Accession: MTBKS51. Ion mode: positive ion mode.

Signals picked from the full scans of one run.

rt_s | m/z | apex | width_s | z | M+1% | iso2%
1066 | 934.731 | 6.5e1 | 8 | - | - | -
1066 | 485.490 | 5.3e1 | 4 | - | - | -
1066 | 449.386 | 1.7e2 | 15 | - | - | -
1066 | 613.540 | 1.6e2 | 12 | - | - | -
1066 | 637.641 | 1.6e2 | 6 | - | - | -
1066 | 439.397 | 1.6e2 | 48 | - | - | -
1066 | 627.535 | 1.5e2 | 5 | - | - | -
1066 | 653.674 | 1.0e2 | 8 | - | - | -
1066 | 556.572 | 9.2e1 | 7 | - | - | -
1066 | 691.690 | 7.2e1 | 4 | - | - | -
1066 | 514.534 | 6.6e1 | 11 | - | - | -
1067 | 567.567 | 1.8e2 | 4 | - | - | -
1067 | 515.430 | 1.7e2 | 19 | - | - | -
1067 | 497.478 | 1.7e2 | 10 | - | - | -
1067 | 501.419 | 1.7e2 | 4 | - | - | -
1067 | 435.372 | 1.5e2 | 31 | - | - | -
1067 | 514.435 | 1.4e2 | 12 | - | - | -
1067 | 497.396 | 1.2e2 | 3 | - | - | -
1067 | 460.386 | 1.2e2 | 12 | - | - | -
1067 | 625.639 | 1.1e2 | 5 | - | - | -
1067 | 920.721 | 9.5e1 | 17 | - | - | -
1067 | 717.554 | 8.9e1 | 3 | - | - | -
1067 | 423.363 | 1.6e2 | 9 | - | - | -
1067 | 411.366 | 1.5e2 | 21 | - | - | -
1067 | 703.552 | 1.4e2 | 11 | 1 | 64 | -
1067 | 500.418 | 1.4e2 | 3 | - | - | -
1067 | 444.346 | 8.8e1 | 3 | - | - | -
1067 | 639.663 | 8.1e1 | 4 | - | - | -
1067 | 610.189 | 7.1e1 | 6 | - | - | -
1067 | 717.701 | 6.4e1 | 14 | - | - | -
1068 | 702.546 | 1.3e2 | 3 | - | - | -
1068 | 470.466 | 1.2e2 | 15 | - | - | -
1068 | 484.832 | 1.1e2 | 4 | - | - | -
1068 | 682.610 | 1.4e2 | 2 | - | - | -
1068 | 504.837 | 9.1e1 | 3 | - | - | -
1069 | 445.799 | 1.6e2 | 3 | - | - | -
1069 | 109.966 | 1.7e2 | 2 | - | - | -
1069 | 412.790 | 1.3e2 | 2 | - | - | -
1069 | 462.825 | 1.0e2 | 4 | - | - | -
1071 | 156.976 | 1.1e2 | 12 | - | - | -
1071 | 170.971 | 9.1e1 | 3 | - | - | -
1071 | 199.989 | 9.2e1 | 5 | - | - | -
1071 | 130.013 | 8.7e1 | 11 | - | - | -
1071 | 153.994 | 3.7e1 | 5 | - | - | -
1072 | 169.984 | 1.1e2 | 12 | - | - | -
1072 | 241.890 | 1.1e2 | 7 | - | - | -
1072 | 158.009 | 1.4e2 | 12 | - | - | -
1072 | 328.892 | 9.1e1 | 4 | - | - | -
1072 | 105.966 | 5.7e1 | 8 | - | - | -
1073 | 163.998 | 6.1e1 | 8 | - | - | -
1073 | 406.790 | 5.2e1 | 10 | - | - | -
1073 | 250.978 | 4.2e1 | 3 | - | - | -
1073 | 147.974 | 1.3e2 | 14 | - | - | -
1073 | 271.894 | 7.4e1 | 8 | - | - | -
1073 | 247.948 | 7.2e1 | 3 | - | - | -
1073 | 139.001 | 6.7e1 | 7 | - | - | -
1073 | 192.985 | 5.9e1 | 6 | - | - | -
1074 | 112.965 | 6.3e1 | 5 | - | - | -
1074 | 126.971 | 5.1e1 | 13 | - | - | -
1074 | 110.524 | 1.0e2 | 13 | - | - | -
1074 | 153.005 | 5.8e1 | 13 | - | - | -
1075 | 171.999 | 1.0e2 | 16 | - | - | -
1075 | 109.024 | 4.5e1 | 13 | - | - | -
1075 | 267.897 | 4.0e1 | 5 | - | - | -
1075 | 304.895 | 1.3e2 | 9 | - | - | -
1075 | 305.889 | 6.9e1 | 6 | - | - | -
1075 | 180.996 | 6.1e1 | 7 | - | - | -
1075 | 140.963 | 5.5e1 | 8 | - | - | -
1075 | 509.709 | 5.2e1 | 4 | - | - | -
1075 | 146.984 | 4.9e1 | 8 | - | - | -
1075 | 102.018 | 4.8e1 | 9 | - | - | -
1076 | 263.875 | 6.5e1 | 18 | - | - | -
1076 | 127.969 | 3.8e1 | 12 | - | - | -
1076 | 275.894 | 1.1e2 | 7 | - | - | -
1076 | 371.799 | 5.0e1 | 7 | - | - | -
1077 | 159.974 | 1.8e2 | 21 | 1 | 16 | -
1077 | 408.791 | 1.6e2 | 14 | - | - | -
1077 | 481.723 | 5.4e1 | 7 | - | - | -
1078 | 480.724 | 8.8e1 | 9 | - | - | -
1078 | 247.951 | 8.1e1 | 14 | - | - | -
1078 | 254.866 | 7.7e1 | 6 | - | - | -
1078 | 364.799 | 3.8e1 | 5 | - | - | -
1078 | 142.968 | 1.7e2 | 17 | - | - | -
1078 | 143.967 | 8.1e1 | 12 | - | - | -
1078 | 288.900 | 7.8e1 | 8 | - | - | -
1078 | 361.801 | 5.3e1 | 11 | - | - | -
1079 | 259.894 | 1.3e2 | 13 | - | - | -
1079 | 114.971 | 1.3e2 | 21 | - | - | -
1079 | 153.002 | 4.3e1 | 5 | - | - | -
1079 | 241.894 | 3.9e1 | 3 | - | - | -
1079 | 244.877 | 5.2e1 | 12 | - | - | -
1079 | 509.722 | 4.9e1 | 8 | - | - | -
1079 | 165.991 | 4.1e1 | 8 | - | - | -
1080 | 139.971 | 1.8e2 | 12 | - | - | -
1080 | 453.776 | 7.4e1 | 3 | - | - | -
1080 | 131.977 | 3.9e1 | 8 | - | - | -
1080 | 276.900 | 7.4e1 | 12 | - | - | -
1080 | 301.892 | 3.9e1 | 5 | - | - | -
1081 | 169.981 | 6.5e1 | 4 | - | - | -
1081 | 260.885 | 5.5e1 | 7 | - | - | -
